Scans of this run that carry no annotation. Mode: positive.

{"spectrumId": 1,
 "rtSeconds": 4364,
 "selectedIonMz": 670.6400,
 "mz_array": [303.231, 369.341, 370.339, 371.434, 414.365, 539.718, 540.991, 552.704, 553.649, 610.405, 624.739, 634.816, 652.663, 653.612],
 "intensity_array": [60, 185, 450, 269, 37, 63, 50, 176, 999, 101, 43, 68, 331, 225]}

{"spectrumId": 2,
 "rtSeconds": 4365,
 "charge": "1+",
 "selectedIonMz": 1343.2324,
 "mz_array": [740.743, 742.836, 756.795, 757.767, 773.890, 784.970, 785.849, 791.162, 791.986, 793.376, 1102.324, 1308.459, 1314.269, 1326.646],
 "intensity_array": [807, 365, 387, 705, 240, 443, 683, 332, 603, 249, 253, 337, 342, 999]}

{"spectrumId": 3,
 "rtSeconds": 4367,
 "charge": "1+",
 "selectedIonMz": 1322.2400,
 "mz_array": [709.380, 735.033, 736.918, 745.697, 897.962, 943.170, 1033.992, 1138.354, 1153.809, 1246.288, 1269.054, 1292.223, 1293.052, 1304.777],
 "intensity_array": [915, 385, 599, 411, 368, 470, 600, 441, 480, 393, 364, 368, 438, 999]}

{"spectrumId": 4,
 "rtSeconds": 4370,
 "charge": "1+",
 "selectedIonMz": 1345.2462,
 "mz_array": [707.792, 742.053, 742.905, 743.858, 784.709, 785.838, 811.721, 950.230, 976.245, 1064.057, 1303.249, 1316.667, 1328.409, 1329.283],
 "intensity_array": [170, 349, 997, 484, 835, 999, 163, 245, 218, 252, 158, 184, 468, 255]}

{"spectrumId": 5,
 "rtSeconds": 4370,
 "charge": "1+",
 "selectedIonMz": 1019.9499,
 "mz_array": [369.394, 649.712, 651.820, 663.840, 689.813, 697.763, 703.759, 717.818, 723.830, 731.850, 737.888, 743.847, 757.937, 1002.117],
 "intensity_array": [999, 238, 483, 123, 215, 160, 105, 120, 90, 253, 387, 84, 101, 98]}

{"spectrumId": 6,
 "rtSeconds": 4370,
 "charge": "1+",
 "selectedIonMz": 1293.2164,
 "mz_array": [639.783, 664.644, 672.905, 924.823, 1024.989, 1029.909, 1057.577, 1082.023, 1099.077, 1166.330, 1188.869, 1219.493, 1233.229, 1275.428],
 "intensity_array": [187, 189, 258, 494, 214, 189, 319, 197, 199, 178, 352, 259, 200, 999]}

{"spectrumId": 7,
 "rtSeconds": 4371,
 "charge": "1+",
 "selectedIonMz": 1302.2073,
 "mz_array": [642.901, 696.978, 714.741, 715.591, 738.816, 741.835, 742.815, 806.646, 933.868, 1034.044, 1243.333, 1244.432, 1284.351, 1293.781],
 "intensity_array": [201, 202, 752, 462, 245, 233, 239, 240, 253, 197, 193, 211, 999, 258]}

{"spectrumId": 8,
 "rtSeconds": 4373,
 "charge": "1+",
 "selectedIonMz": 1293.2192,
 "mz_array": [680.782, 681.779, 691.699, 706.728, 708.824, 731.781, 736.811, 748.855, 827.198, 984.815, 1085.952, 1100.093, 1232.330, 1277.251],
 "intensity_array": [283, 280, 194, 310, 999, 220, 200, 189, 171, 200, 228, 166, 182, 510]}

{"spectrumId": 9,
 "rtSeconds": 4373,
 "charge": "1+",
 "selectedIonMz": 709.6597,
 "mz_array": [375.315, 521.954, 604.746, 605.713, 632.582, 633.811, 646.843, 650.054, 653.773, 664.373, 674.307, 690.891, 691.764, 692.734],
 "intensity_array": [149, 161, 344, 267, 161, 180, 711, 363, 181, 312, 180, 224, 999, 876]}

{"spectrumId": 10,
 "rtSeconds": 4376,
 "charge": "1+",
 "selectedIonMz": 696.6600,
 "mz_array": [287.745, 311.323, 326.269, 369.388, 370.344, 371.362, 510.593, 599.645, 620.884, 636.717, 638.580, 678.572, 679.596, 680.664],
 "intensity_array": [28, 64, 32, 425, 999, 563, 29, 35, 32, 53, 42, 439, 255, 28]}

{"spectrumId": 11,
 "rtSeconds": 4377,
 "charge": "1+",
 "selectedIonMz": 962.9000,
 "mz_array": [577.610, 578.601, 579.615, 605.642, 606.635, 607.667, 635.686, 660.719, 661.710, 662.718, 663.692, 688.725, 689.729, 946.000],
 "intensity_array": [231, 572, 438, 228, 510, 429, 202, 487, 843, 879, 999, 389, 572, 665]}

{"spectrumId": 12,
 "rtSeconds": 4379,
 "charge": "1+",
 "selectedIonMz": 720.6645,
 "mz_array": [107.875, 184.074, 306.977, 338.376, 378.849, 408.670, 628.088, 642.630, 682.668],
 "intensity_array": [51, 999, 44, 81, 47, 49, 45, 42, 45]}

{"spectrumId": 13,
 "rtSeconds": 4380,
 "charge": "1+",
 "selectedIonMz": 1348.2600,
 "mz_array": [736.832, 737.739, 743.004, 743.719, 763.810, 785.848, 786.783, 1096.261, 1191.919, 1195.180, 1288.732, 1289.427, 1330.434, 1331.442],
 "intensity_array": [245, 672, 244, 529, 199, 214, 553, 320, 195, 205, 245, 267, 999, 198]}

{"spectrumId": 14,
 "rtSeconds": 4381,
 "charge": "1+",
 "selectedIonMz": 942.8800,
 "mz_array": [591.593, 603.518, 615.745, 641.699, 643.677, 655.756, 656.655, 657.630, 659.648, 685.668, 686.713, 924.212, 925.182, 925.934],
 "intensity_array": [376, 67, 71, 69, 233, 76, 77, 154, 332, 105, 91, 77, 348, 999]}

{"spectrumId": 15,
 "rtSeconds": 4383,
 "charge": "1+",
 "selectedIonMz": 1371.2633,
 "mz_array": [643.997, 742.790, 784.795, 785.813, 1019.866, 1055.053, 1105.968, 1119.814, 1165.951, 1198.227, 1248.486, 1271.019, 1284.499, 1344.501],
 "intensity_array": [100, 145, 898, 999, 119, 120, 182, 161, 102, 176, 100, 98, 114, 95]}

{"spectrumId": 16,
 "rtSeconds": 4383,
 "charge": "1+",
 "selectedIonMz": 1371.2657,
 "mz_array": [520.518, 726.447, 742.841, 768.865, 784.773, 785.785, 1062.959, 1097.352, 1115.047, 1123.303, 1292.398, 1308.151, 1311.531, 1353.688],
 "intensity_array": [30, 52, 51, 33, 999, 33, 31, 43, 76, 28, 29, 35, 40, 78]}

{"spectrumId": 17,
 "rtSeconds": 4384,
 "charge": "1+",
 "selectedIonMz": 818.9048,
 "mz_array": [268.300, 296.331, 324.363, 352.394, 506.567, 534.599, 548.614, 562.630, 563.633, 566.625, 590.661, 800.897, 801.899, 818.907],
 "intensity_array": [15, 42, 14, 15, 102, 113, 24, 292, 20, 30, 100, 157, 28, 999]}

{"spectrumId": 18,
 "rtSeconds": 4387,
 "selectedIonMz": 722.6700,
 "mz_array": [243.290, 369.376, 370.394, 371.438, 596.416, 625.645, 661.716, 662.815, 663.653, 664.454, 703.911, 704.906, 705.714, 706.746],
 "intensity_array": [22, 449, 999, 628, 25, 25, 40, 58, 48, 29, 45, 219, 488, 60]}

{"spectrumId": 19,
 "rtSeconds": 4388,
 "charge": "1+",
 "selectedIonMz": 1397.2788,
 "mz_array": [742.795, 784.848, 785.821, 786.874, 787.925, 791.035, 792.719, 796.027, 819.150, 822.517, 1030.057, 1146.019, 1357.359, 1380.494],
 "intensity_array": [224, 387, 940, 158, 185, 750, 189, 166, 999, 189, 183, 173, 193, 389]}

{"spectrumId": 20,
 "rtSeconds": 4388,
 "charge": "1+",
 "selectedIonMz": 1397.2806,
 "mz_array": [766.811, 784.834, 785.910, 786.710, 792.927, 793.854, 794.909, 1028.834, 1058.085, 1141.261, 1142.560, 1145.070, 1339.363, 1379.559],
 "intensity_array": [156, 999, 128, 194, 181, 182, 195, 278, 175, 278, 197, 168, 128, 483]}

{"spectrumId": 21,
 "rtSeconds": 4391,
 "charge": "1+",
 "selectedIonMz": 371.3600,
 "mz_array": [136.128, 161.140, 162.180, 163.129, 190.164, 203.167, 204.253, 234.289, 244.254, 245.239, 258.255, 259.255, 275.295, 288.343],
 "intensity_array": [434, 408, 579, 406, 553, 432, 471, 790, 972, 999, 501, 893, 458, 526]}

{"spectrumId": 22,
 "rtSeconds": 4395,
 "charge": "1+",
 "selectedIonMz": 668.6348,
 "mz_array": [203.234, 369.376, 422.481, 453.458, 550.978, 572.347, 580.096, 609.702, 615.588, 632.710, 633.560, 650.783, 651.587, 659.756],
 "intensity_array": [39, 999, 64, 48, 38, 33, 37, 56, 35, 99, 36, 469, 95, 35]}

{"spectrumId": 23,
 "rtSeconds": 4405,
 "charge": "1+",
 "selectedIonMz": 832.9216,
 "mz_array": [184.110, 355.190, 520.762, 521.765, 576.656, 577.777, 590.854, 772.782, 789.018, 798.018, 814.991, 816.006, 816.711],
 "intensity_array": [62, 60, 47, 45, 86, 57, 55, 81, 51, 80, 747, 999, 44]}

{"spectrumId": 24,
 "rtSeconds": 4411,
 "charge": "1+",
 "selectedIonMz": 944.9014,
 "mz_array": [593.714, 617.658, 619.753, 631.695, 643.721, 645.721, 659.769, 661.823, 687.759, 688.837, 910.133, 926.236, 927.085, 928.010],
 "intensity_array": [138, 244, 153, 141, 202, 433, 209, 153, 235, 421, 158, 136, 679, 999]}

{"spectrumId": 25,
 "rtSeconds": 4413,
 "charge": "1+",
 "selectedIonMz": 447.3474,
 "mz_array": [83.112, 99.104, 141.085, 149.028, 286.051, 287.346, 289.112, 306.261, 307.293, 387.265, 388.227, 403.429, 429.239, 431.255],
 "intensity_array": [12, 135, 606, 56, 13, 23, 999, 18, 300, 20, 20, 13, 60, 20]}

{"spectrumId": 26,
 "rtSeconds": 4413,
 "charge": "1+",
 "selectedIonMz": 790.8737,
 "mz_array": [97.101, 121.030, 184.074, 185.077, 186.078, 300.327, 534.600, 535.600, 592.675, 605.551, 682.655, 772.865, 773.861, 790.874],
 "intensity_array": [7, 6, 259, 66, 20, 21, 70, 10, 39, 11, 6, 34, 9, 999]}

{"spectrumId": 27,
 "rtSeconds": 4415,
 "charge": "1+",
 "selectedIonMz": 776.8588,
 "mz_array": [97.101, 184.074, 216.233, 244.265, 254.283, 268.301, 272.295, 282.317, 296.332, 300.326, 328.360, 356.389, 758.850, 776.860],
 "intensity_array": [11, 55, 9, 7, 9, 22, 115, 20, 54, 234, 7, 31, 33, 999]}

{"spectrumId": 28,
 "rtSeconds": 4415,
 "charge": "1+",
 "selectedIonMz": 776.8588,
 "mz_array": [184.196, 272.292, 300.321, 301.318, 328.389, 356.384, 580.786, 591.231, 594.844, 716.871, 758.960, 759.910],
 "intensity_array": [30, 120, 294, 44, 26, 98, 28, 30, 38, 47, 610, 999]}

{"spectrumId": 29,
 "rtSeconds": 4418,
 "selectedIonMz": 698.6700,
 "mz_array": [331.315, 369.307, 370.399, 371.389, 553.703, 567.860, 580.768, 581.728, 638.454, 639.365, 662.791, 680.622, 681.572, 682.484],
 "intensity_array": [224, 346, 471, 220, 196, 247, 221, 999, 340, 117, 109, 903, 654, 140]}

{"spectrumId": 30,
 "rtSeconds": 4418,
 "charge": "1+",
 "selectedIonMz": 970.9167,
 "mz_array": [92.926, 95.085, 97.102, 106.906, 109.101, 111.118, 123.117, 140.143, 184.072, 190.879, 197.191, 437.770, 511.733, 851.975],
 "intensity_array": [432, 701, 608, 839, 790, 510, 999, 792, 612, 514, 423, 464, 452, 568]}

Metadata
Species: Homo sapiens
Acquired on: LTQ Orbitrap Velos
Study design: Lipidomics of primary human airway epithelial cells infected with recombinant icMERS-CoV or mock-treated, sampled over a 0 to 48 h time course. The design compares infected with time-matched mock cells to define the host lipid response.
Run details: method: lipidomics, positive mode, LC-MS/MS, LTQ Orbitrap Velos; material: primary human airway epithelial cells; time: 0 h; treatment: mock infection; extract: MPLEx chloroform/methanol, lipid phase
Dataset: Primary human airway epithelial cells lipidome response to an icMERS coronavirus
